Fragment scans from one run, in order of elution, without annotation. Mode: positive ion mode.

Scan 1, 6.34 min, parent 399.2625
297.173; 100 / 279.165; 53 / 251.233; 46 / 353.185; 42 /
365.408; 39 / 165.090; 37 / 305.246; 37 / 316.187; 37 /
135.119; 35 / 203.067; 35

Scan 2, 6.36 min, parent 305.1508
305.154; 100 / 83.089; 11 / 263.943; 8 / 303.173; 7 /
149.130; 7 / 159.076; 7 / 192.100; 6 / 109.103; 6 /
171.132; 5 / 135.113; 5

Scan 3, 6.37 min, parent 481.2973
337.671; 100 / 337.170; 79 / 329.683; 44 / 329.187; 34 /
177.113; 33 / 479.287; 30 / 221.141; 25 / 357.203; 23 /
277.093; 21 / 262.121; 19

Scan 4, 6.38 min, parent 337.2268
283.948; 100 / 103.072; 80 / 267.859; 71 / 309.892; 67 /
235.156; 66 / 300.211; 64 / 246.221; 59 / 297.891; 59 /
335.173; 56 / 335.250; 55

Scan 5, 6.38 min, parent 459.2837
315.154; 100 / 457.315; 66 / 315.658; 51 / 177.110; 44 /
403.788; 43 / 456.786; 43 / 358.890; 40 / 83.087; 39 /
131.100; 39 / 405.336; 38

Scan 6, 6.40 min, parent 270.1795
214.158; 100 / 208.928; 39 / 153.134; 36 / 268.217; 33 /
215.160; 32 / 190.902; 31 / 212.144; 30 / 247.224; 27 /
181.037; 25 / 251.168; 25

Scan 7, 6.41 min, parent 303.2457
285.241; 100 / 211.206; 62 / 286.245; 37 / 193.193; 19 /
212.207; 15 / 123.116; 12 / 95.085; 10 / 109.100; 9 /
265.260; 7 / 247.072; 6

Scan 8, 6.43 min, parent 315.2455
223.204; 100 / 205.191; 55 / 297.240; 49 / 241.215; 40 /
109.103; 25 / 121.101; 23 / 135.114; 13 / 125.097; 9 /
206.195; 8 / 143.098; 8

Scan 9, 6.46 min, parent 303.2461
161.063; 100 / 173.129; 73 / 99.114; 34 / 95.082; 28 /
284.179; 24 / 133.099; 24 / 284.161; 21 / 171.020; 19 /
259.165; 18 / 123.110; 18

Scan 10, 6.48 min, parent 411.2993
411.304; 100 / 393.198; 16 / 405.855; 15 / 392.218; 15 /
375.185; 13 / 176.127; 11 / 237.062; 11 / 241.205; 8 /
233.030; 8 / 229.058; 8

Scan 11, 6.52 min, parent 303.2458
285.242; 100 / 211.204; 96 / 212.209; 27 / 95.085; 26 /
286.245; 21 / 109.101; 14 / 193.194; 11 / 247.226; 6 /
229.212; 6 / 283.157; 6

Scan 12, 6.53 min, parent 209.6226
167.019; 100 / 189.119; 45 / 131.001; 43 / 192.176; 43 /
185.111; 38 / 149.017; 32 / 110.109; 27 / 135.111; 23 /
191.173; 22 / 193.162; 22

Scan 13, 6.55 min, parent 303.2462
211.202; 100 / 285.245; 94 / 283.159; 88 / 190.134; 77 /
247.226; 74 / 287.239; 71 / 289.950; 68 / 301.169; 61 /
281.093; 48 / 274.139; 46

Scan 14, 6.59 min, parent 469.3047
469.312; 100 / 442.838; 14 / 274.844; 8 / 351.402; 8 /
89.061; 8 / 99.986; 8 / 397.344; 8 / 368.913; 8 /
380.113; 8 / 103.076; 7

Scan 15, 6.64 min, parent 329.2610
237.219; 100 / 329.264; 74 / 219.207; 54 / 311.254; 34 /
255.236; 21 / 95.086; 18 / 121.098; 17 / 238.224; 15 /
312.260; 15 / 135.118; 14

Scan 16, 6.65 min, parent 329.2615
237.220; 100 / 329.265; 86 / 311.256; 60 / 219.209; 48 /
121.099; 22 / 312.260; 22 / 103.039; 18 / 135.116; 18 /
255.227; 17 / 220.210; 16

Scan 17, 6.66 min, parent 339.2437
296.336; 100 / 321.286; 92 / 262.052; 92 / 287.892; 60 /
337.100; 60 / 317.213; 54 / 247.169; 48 / 207.072; 38 /
239.121; 25 / 252.901; 16

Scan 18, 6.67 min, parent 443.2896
182.073; 100 / 283.170; 91 / 255.156; 91 / 441.282; 86 /
234.083; 84 / 175.080; 78 / 432.698; 73 / 156.073; 61 /
355.860; 59 / 196.132; 53

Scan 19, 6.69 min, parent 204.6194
167.023; 100 / 131.000; 91 / 149.010; 89 / 97.066; 59 /
202.119; 44 / 93.069; 29 / 185.036; 29 / 95.090; 27 /
184.107; 27 / 167.056; 23

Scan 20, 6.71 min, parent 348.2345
237.219; 100 / 348.237; 86 / 329.268; 60 / 311.186; 58 /
139.144; 49 / 111.119; 44 / 226.219; 40 / 175.025; 36 /
329.197; 33 / 213.881; 32

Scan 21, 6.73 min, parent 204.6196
193.114; 100 / 167.023; 91 / 202.121; 46 / 149.017; 44 /
169.156; 38 / 184.120; 37 / 85.103; 32 / 131.002; 28 /
131.033; 25 / 194.119; 25

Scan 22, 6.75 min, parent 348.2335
311.190; 100 / 329.199; 90 / 237.219; 36 / 121.099; 30 /
293.176; 29 / 329.267; 26 / 311.256; 25 / 255.235; 20 /
294.180; 20 / 219.209; 18

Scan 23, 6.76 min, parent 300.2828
109.100; 100 / 283.263; 81 / 225.220; 54 / 97.099; 41 /
127.101; 35 / 283.167; 33 / 282.284; 29 / 284.263; 28 /
89.055; 20 / 151.142; 16

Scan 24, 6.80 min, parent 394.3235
394.328; 100 / 348.325; 28 / 95.086; 9 / 158.118; 9 /
349.324; 8 / 392.303; 8 / 112.110; 4 / 248.820; 4 /
264.237; 4 / 100.072; 4

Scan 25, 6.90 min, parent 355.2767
337.274; 100 / 263.238; 59 / 196.087; 34 / 338.278; 34 /
245.220; 31 / 283.262; 30 / 255.227; 28 / 353.263; 27 /
264.240; 21 / 321.125; 21

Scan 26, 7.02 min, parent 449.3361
255.232; 100 / 256.236; 27 / 369.729; 11 / 107.965; 10 /
251.240; 10 / 330.380; 9 / 83.055; 9 / 281.251; 9 /
341.021; 8 / 433.145; 8

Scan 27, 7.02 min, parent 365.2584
365.262; 100 / 159.116; 9 / 199.060; 7 / 135.123; 6 /
251.076; 6 / 117.086; 6 / 345.990; 6 / 363.314; 6 /
285.198; 5 / 343.219; 4

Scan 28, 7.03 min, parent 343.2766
251.235; 100 / 233.225; 67 / 325.273; 53 / 269.248; 22 /
129.090; 21 / 99.084; 18 / 252.241; 17 / 107.087; 17 /
122.110; 16 / 121.098; 14

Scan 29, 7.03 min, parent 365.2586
356.867; 100 / 157.106; 61 / 326.199; 57 / 277.091; 50 /
274.885; 49 / 347.171; 48 / 361.762; 26 / 363.178; 22

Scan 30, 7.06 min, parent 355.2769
353.269; 100 / 263.236; 54 / 245.227; 35 / 95.087; 34 /
332.210; 16 / 264.235; 16 / 337.270; 15 / 109.101; 13 /
307.187; 12 / 130.994; 12

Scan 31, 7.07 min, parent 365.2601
345.212; 100 / 189.037; 94 / 363.749; 94 / 126.052; 89 /
219.213; 88 / 331.212; 74 / 235.100; 70 / 192.075; 63 /
363.289; 62 / 305.250; 59

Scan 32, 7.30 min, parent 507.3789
269.247; 100 / 283.264; 46 / 270.251; 16 / 284.263; 9 /
309.272; 4 / 285.266; 4 / 101.060; 4 / 175.096; 3 /
401.326; 3 / 133.084; 3

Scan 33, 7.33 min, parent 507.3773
269.246; 100 / 309.272; 42 / 283.264; 25 / 177.115; 22 /
505.334; 22 / 133.083; 20 / 437.223; 18 / 504.346; 16 /
507.385; 16 / 297.285; 14

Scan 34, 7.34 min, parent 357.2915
265.252; 100 / 339.286; 58 / 247.240; 46 / 357.292; 24 /
283.261; 13 / 340.291; 11 / 121.100; 11 / 135.117; 9 /
266.252; 9 / 109.102; 7

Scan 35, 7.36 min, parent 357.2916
265.252; 100 / 339.286; 67 / 247.239; 41 / 266.257; 36 /
95.083; 16 / 135.117; 15 / 283.265; 12 / 340.292; 12 /
248.245; 10 / 163.150; 10

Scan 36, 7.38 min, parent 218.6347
217.104; 100 / 135.118; 11 / 97.104; 11 / 167.022; 11 /
203.092; 2

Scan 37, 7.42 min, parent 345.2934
327.288; 100 / 253.251; 34 / 235.236; 31 / 95.084; 29 /
225.259; 11 / 313.202; 11 / 85.099; 11 / 328.286; 11 /
95.132; 11 / 309.182; 10

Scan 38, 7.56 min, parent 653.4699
283.262; 100 / 284.265; 16 / 653.478; 14 / 177.110; 9 /
339.286; 7 / 311.288; 6 / 133.087; 6 / 312.299; 5 /
89.060; 4 / 113.059; 4

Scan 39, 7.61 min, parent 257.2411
89.059; 100 / 95.085; 67 / 97.064; 64 / 221.244; 64 /
98.070; 58 / 97.103; 51 / 123.077; 50 / 220.215; 50 /
127.146; 49 / 96.084; 46

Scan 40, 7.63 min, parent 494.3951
283.262; 100 / 284.266; 22 / 477.381; 15 / 478.384; 6 /
479.385; 3 / 133.085; 2 / 311.298; 2 / 89.060; 2 /
258.170; 1 / 177.109; 1

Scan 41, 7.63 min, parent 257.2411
239.141; 100 / 251.915; 97 / 117.095; 80 / 97.101; 78 /
115.962; 72 / 177.112; 71 / 175.113; 70 / 117.035; 65 /
235.892; 63 / 97.120; 55

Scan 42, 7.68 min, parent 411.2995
411.306; 100 / 388.883; 14 / 309.188; 12 / 149.096; 12 /
325.285; 12 / 349.306; 11 / 172.994; 11 / 354.882; 10 /
409.194; 9 / 372.158; 8

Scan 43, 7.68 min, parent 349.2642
316.974; 100 / 159.140; 91 / 166.092; 77 / 162.991; 75 /
333.285; 62 / 331.309; 61 / 331.293; 60 / 320.134; 59 /
149.016; 58 / 206.994; 58

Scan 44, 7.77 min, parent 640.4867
297.279; 100 / 623.470; 38 / 311.292; 35 / 298.284; 24 /
624.474; 15 / 133.084; 14 / 312.299; 11 / 177.117; 9 /
295.261; 6 / 281.073; 5

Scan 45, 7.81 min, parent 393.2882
393.294; 100 / 151.072; 5 / 297.115; 4 / 363.236; 4 /
193.929; 1

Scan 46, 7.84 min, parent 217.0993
217.105; 100 / 217.139; 13

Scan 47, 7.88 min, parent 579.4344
311.293; 100 / 297.277; 20 / 312.296; 15 / 429.350; 6 /
145.086; 5 / 133.085; 5 / 313.180; 4 / 341.308; 4 /
299.282; 3 / 313.301; 3

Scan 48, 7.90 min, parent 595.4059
311.292; 100 / 297.280; 42 / 279.087; 28 / 579.448; 28 /
313.302; 27 / 473.393; 27 / 368.385; 20 / 580.452; 17 /
427.815; 16 / 456.244; 16

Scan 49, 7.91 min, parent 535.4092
311.293; 100 / 297.279; 57 / 89.062; 29 / 401.860; 27 /
312.297; 25 / 145.092; 22 / 515.363; 21 / 334.204; 20 /
123.111; 18 / 133.076; 18

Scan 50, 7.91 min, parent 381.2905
381.296; 100 / 240.880; 7 / 260.856; 7 / 363.302; 7 /
182.113; 6 / 315.942; 5 / 364.308; 5

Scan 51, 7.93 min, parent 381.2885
312.852; 100 / 244.855; 85 / 319.259; 81 / 240.088; 73 /
283.050; 69 / 307.263; 68 / 327.031; 68 / 225.088; 57 /
358.873; 48 / 379.319; 43

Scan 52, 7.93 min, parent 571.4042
569.408; 100 / 569.317; 12 / 157.100; 9 / 311.295; 8 /
569.284; 8 / 134.965; 7 / 568.485; 7 / 541.499; 6 /
478.738; 6 / 347.258; 5

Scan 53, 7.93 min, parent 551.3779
133.082; 100 / 177.113; 66 / 527.985; 64 / 538.013; 60 /
398.283; 48 / 115.960; 48 / 481.196; 45 / 247.013; 45 /
296.092; 40 / 361.158; 37

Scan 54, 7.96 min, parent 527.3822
525.373; 100 / 500.255; 6 / 474.857; 6 / 361.164; 5 /
447.199; 5 / 240.138; 5 / 133.086; 5 / 200.992; 5 /
312.296; 5 / 248.979; 4

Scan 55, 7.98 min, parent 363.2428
251.135; 100 / 315.178; 66 / 325.800; 47 / 325.246; 38

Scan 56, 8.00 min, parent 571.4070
568.377; 100 / 569.407; 68 / 269.224; 60 / 158.963; 55 /
164.045; 47 / 233.082; 46 / 296.282; 45 / 315.170; 44 /
429.089; 42 / 287.164; 40

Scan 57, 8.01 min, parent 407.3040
258.892; 100 / 261.890; 77 / 83.079; 73 / 405.239; 52 /
261.266; 48 / 388.218; 44 / 158.932; 23

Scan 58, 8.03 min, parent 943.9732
239.206; 100 / 823.372; 97 / 283.261; 63 / 890.321; 60 /
279.091; 58 / 683.368; 54 / 437.299; 52 / 707.674; 52 /
615.046; 50 / 608.876; 49

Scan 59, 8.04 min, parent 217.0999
217.104; 100 / 174.951; 9 / 151.941; 7 / 200.923; 5

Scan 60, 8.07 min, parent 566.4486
311.294; 100 / 312.299; 26 / 549.433; 26 / 566.454; 14 /
283.170; 11 / 556.012; 10 / 485.378; 9 / 563.399; 8 /
283.255; 8 / 563.446; 7

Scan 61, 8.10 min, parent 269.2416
237.221; 100 / 219.211; 37 / 95.086; 34 / 269.242; 31 /
125.095; 27 / 107.084; 25 / 143.116; 21 / 111.115; 19 /
149.133; 18 / 209.225; 16

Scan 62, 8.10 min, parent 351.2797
349.184; 100 / 349.305; 12 / 238.104; 12 / 251.063; 11 /
320.293; 10 / 327.887; 10 / 135.115; 10 / 349.270; 6 /
330.018; 6 / 331.299; 6

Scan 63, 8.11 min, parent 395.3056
393.208; 100 / 371.073; 32 / 359.009; 28 / 352.795; 26 /
240.141; 24

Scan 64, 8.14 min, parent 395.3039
393.207; 100 / 252.170; 25 / 321.276; 25 / 161.061; 24 /
372.910; 21 / 225.881; 20 / 393.319; 19 / 393.168; 18 /
393.050; 8 / 191.093; 7

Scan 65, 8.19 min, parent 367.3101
184.887; 100 / 249.082; 70 / 343.197; 58 / 252.876; 48 /
365.150; 21

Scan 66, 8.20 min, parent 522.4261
311.294; 100 / 312.296; 20 / 505.410; 19 / 385.274; 11 /
506.436; 10 / 281.243; 9 / 108.088; 9 / 311.250; 8 /
323.292; 7 / 506.471; 7

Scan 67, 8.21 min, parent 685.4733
311.302; 100 / 182.783; 97 / 177.106; 90 / 124.077; 85 /
681.419; 80 / 622.628; 73 / 375.205; 69 / 601.041; 60 /
637.880; 56 / 309.283; 54

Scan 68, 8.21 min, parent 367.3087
310.794; 100 / 300.117; 16

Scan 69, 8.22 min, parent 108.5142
108.517; 100 / 108.091; 18

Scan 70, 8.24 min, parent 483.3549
481.258; 100 / 481.362; 65 / 178.881; 54 / 342.767; 42 /
190.901; 37 / 299.830; 34 / 262.898; 31 / 302.837; 28 /
432.747; 28 / 441.352; 24

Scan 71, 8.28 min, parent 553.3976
536.996; 100 / 528.003; 59 / 317.707; 55 / 528.528; 48 /
539.511; 44 / 254.131; 43 / 550.375; 40 / 510.689; 36 /
550.886; 34 / 551.527; 34

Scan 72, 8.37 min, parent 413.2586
301.139; 100 / 332.659; 49 / 411.335; 31 / 171.004; 28 /
278.897; 26 / 337.762; 22 / 244.949; 21 / 371.810; 18 /
369.995; 17 / 396.420; 17

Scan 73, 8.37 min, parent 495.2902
493.365; 100 / 254.939; 68 / 355.190; 68 / 411.755; 57 /
261.128; 54 / 446.069; 51 / 492.952; 51 / 431.132; 50 /
453.275; 49 / 242.846; 48

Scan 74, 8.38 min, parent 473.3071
361.193; 100 / 417.253; 90 / 249.065; 53 / 305.131; 50 /
362.195; 29 / 453.378; 20 / 325.303; 17 / 162.895; 16 /
361.026; 15 / 263.198; 14

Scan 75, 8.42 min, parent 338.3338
321.315; 100 / 237.882; 81 / 279.181; 79 / 282.278; 73 /
198.178; 61 / 209.191; 51 / 303.305; 50 / 176.927; 47 /
306.879; 15

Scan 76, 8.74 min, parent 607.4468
461.266; 100 / 133.084; 79 / 177.112; 64 / 461.766; 46 /
601.919; 42 / 601.422; 36 / 232.129; 35 / 289.161; 34 /
458.794; 24 / 117.091; 22

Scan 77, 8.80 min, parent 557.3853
524.360; 100 / 554.996; 86 / 384.228; 54 / 327.199; 46 /
554.362; 43 / 161.118; 42 / 213.073; 38 / 520.602; 38 /
227.081; 37 / 83.086; 37

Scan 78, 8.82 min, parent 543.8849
123.115; 100 / 541.363; 86 / 177.116; 83 / 153.064; 80 /
500.387; 75 / 295.063; 67 / 328.192; 66 / 298.677; 63 /
141.068; 60 / 541.667; 53

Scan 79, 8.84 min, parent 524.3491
190.901; 100 / 184.888; 35 / 342.200; 27 / 107.083; 20 /
280.261; 19 / 238.968; 19 / 318.987; 18 / 176.144; 17 /
231.146; 17 / 255.241; 17

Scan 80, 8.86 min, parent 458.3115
437.267; 100 / 85.098; 84 / 456.305; 83 / 394.213; 78 /
437.229; 77 / 290.159; 69 / 414.765; 64 / 345.236; 51 /
243.947; 22

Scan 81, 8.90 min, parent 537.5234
282.278; 100 / 281.293; 20 / 283.281; 16 / 299.304; 16 /
300.309; 8 / 310.302; 2 / 254.257; 2 / 121.091; 2 /
284.280; 2 / 369.789; 1

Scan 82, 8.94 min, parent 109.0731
109.075; 100 / 91.504; 25

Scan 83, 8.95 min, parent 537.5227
282.278; 100 / 283.280; 21 / 281.293; 20 / 299.305; 18 /
300.307; 5 / 310.307; 3 / 284.288; 2 / 123.053; 2 /
462.779; 2 / 254.240; 2

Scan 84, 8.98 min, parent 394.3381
322.250; 100 / 323.249; 36 / 115.079; 27 / 134.096; 27 /
196.862; 26 / 101.056; 25 / 82.947; 25 / 392.323; 24 /
323.274; 23 / 90.977; 21

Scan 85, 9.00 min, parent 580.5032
283.171; 100 / 563.492; 71 / 133.085; 55 / 177.111; 55 /
564.480; 29 / 282.270; 26 / 293.218; 21 / 188.099; 19 /
287.151; 18 / 89.066; 18

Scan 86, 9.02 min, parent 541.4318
538.534; 100 / 283.281; 56 / 282.271; 34 / 133.083; 28 /
281.294; 25 / 177.167; 24 / 300.301; 23 / 497.831; 22 /
404.807; 21 / 309.273; 20

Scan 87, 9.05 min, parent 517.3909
515.350; 100 / 190.898; 94 / 515.057; 88 / 188.908; 86 /
147.044; 86 / 270.996; 75 / 290.825; 75 / 203.030; 69 /
226.952; 68 / 123.117; 55

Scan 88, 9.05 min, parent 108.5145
108.520; 100

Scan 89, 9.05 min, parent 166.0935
149.073; 100 / 124.088; 95

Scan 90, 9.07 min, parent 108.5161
108.052; 100 / 108.069; 95

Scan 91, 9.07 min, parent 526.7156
190.900; 100 / 208.910; 22 / 95.090; 14 / 485.764; 14 /
228.192; 13 / 187.096; 13 / 386.970; 13 / 217.195; 11 /
191.901; 10 / 226.917; 9

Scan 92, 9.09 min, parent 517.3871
190.899; 100 / 210.116; 34 / 188.907; 29 / 302.886; 26 /
462.689; 26 / 479.479; 26 / 514.916; 26 / 515.313; 26 /
101.072; 25 / 489.976; 24

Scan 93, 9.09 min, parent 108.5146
108.054; 100 / 107.966; 86 / 108.520; 73 / 108.080; 67

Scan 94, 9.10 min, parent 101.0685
101.072; 100 / 101.101; 17 / 100.071; 11

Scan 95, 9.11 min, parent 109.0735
109.075; 100 / 93.044; 15

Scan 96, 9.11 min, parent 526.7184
190.899; 100 / 208.910; 48 / 270.243; 45 / 191.905; 36 /
499.848; 27 / 188.910; 23 / 319.291; 23 / 267.142; 21 /
320.763; 19 / 481.838; 16

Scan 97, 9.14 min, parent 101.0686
101.070; 100 / 101.093; 10

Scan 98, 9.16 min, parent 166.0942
124.086; 100 / 148.077; 66 / 125.077; 52 / 80.947; 51

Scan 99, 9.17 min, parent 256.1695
239.149; 100 / 191.144; 18 / 113.056; 17 / 133.101; 10 /
233.893; 8

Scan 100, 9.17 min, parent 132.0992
132.101; 100 / 115.961; 34 / 111.019; 34 / 101.012; 27 /
128.960; 24 / 86.100; 19 / 100.928; 6

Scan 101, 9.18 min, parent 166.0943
124.087; 100 / 125.077; 56 / 80.946; 49 / 148.085; 30

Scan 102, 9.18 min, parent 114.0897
114.092; 100 / 113.108; 25 / 113.072; 24 / 114.054; 20

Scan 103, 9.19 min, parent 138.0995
137.107; 100 / 138.101; 49 / 138.083; 30 / 137.069; 25

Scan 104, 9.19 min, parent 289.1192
287.142; 100 / 264.897; 97 / 271.147; 87 / 243.082; 80 /
184.883; 68 / 208.127; 62 / 283.908; 58 / 236.910; 52 /
272.969; 16

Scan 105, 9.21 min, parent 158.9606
90.982; 100 / 95.077; 83

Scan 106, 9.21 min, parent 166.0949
166.096; 100 / 124.085; 76 / 125.090; 32 / 83.059; 26 /
148.085; 25 / 157.973; 24 / 123.088; 22 / 95.085; 21

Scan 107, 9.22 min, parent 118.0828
118.084; 100 / 107.415; 5

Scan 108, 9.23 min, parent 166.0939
83.061; 100 / 80.947; 98 / 149.090; 92 / 124.090; 77 /
150.062; 20

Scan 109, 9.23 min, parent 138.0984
138.100; 100 / 111.060; 11

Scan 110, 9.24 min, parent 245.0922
124.084; 100 / 202.073; 93 / 229.116; 77 / 184.882; 74 /
206.132; 71

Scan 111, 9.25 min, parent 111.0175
97.010; 100 / 109.017; 71

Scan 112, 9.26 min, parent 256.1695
239.150; 100 / 192.180; 28 / 152.104; 25 / 254.252; 23 /
213.077; 21 / 80.946; 13 / 239.781; 10

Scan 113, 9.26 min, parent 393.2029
158.967; 100 / 226.948; 95 / 138.979; 93 / 117.092; 88 /
135.000; 63 / 322.248; 63 / 176.040; 61

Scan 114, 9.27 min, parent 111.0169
88.001; 100 / 98.008; 97 / 99.949; 80 / 98.959; 28

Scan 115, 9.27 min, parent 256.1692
239.147; 100 / 240.155; 20 / 240.181; 15 / 233.902; 15 /
108.991; 11 / 133.084; 10 / 200.971; 9 / 167.081; 8 /
241.150; 7 / 89.057; 7

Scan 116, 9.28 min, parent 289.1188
111.850; 100 / 232.203; 53 / 244.836; 35 / 164.999; 29 /
242.846; 19 / 207.123; 8

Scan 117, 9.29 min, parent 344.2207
327.203; 100 / 324.994; 28 / 328.201; 27 / 107.966; 26 /
175.037; 21 / 158.967; 18 / 152.078; 18 / 80.949; 18 /
240.226; 14 / 162.906; 13

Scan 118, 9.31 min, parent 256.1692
239.146; 100 / 240.155; 27 / 151.146; 15 / 133.084; 14 /
172.985; 14 / 188.975; 13 / 177.112; 13 / 220.116; 13 /
254.232; 12 / 90.978; 12

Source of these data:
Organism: Homo sapiens
Acquired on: maXis
Sample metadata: material: facial skin swab; method: C18 reverse phase, ESI positive, maXis; extract: ethanol-water 1:1; clinical group: healthy
Data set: Shiseido skin samples
MassIVE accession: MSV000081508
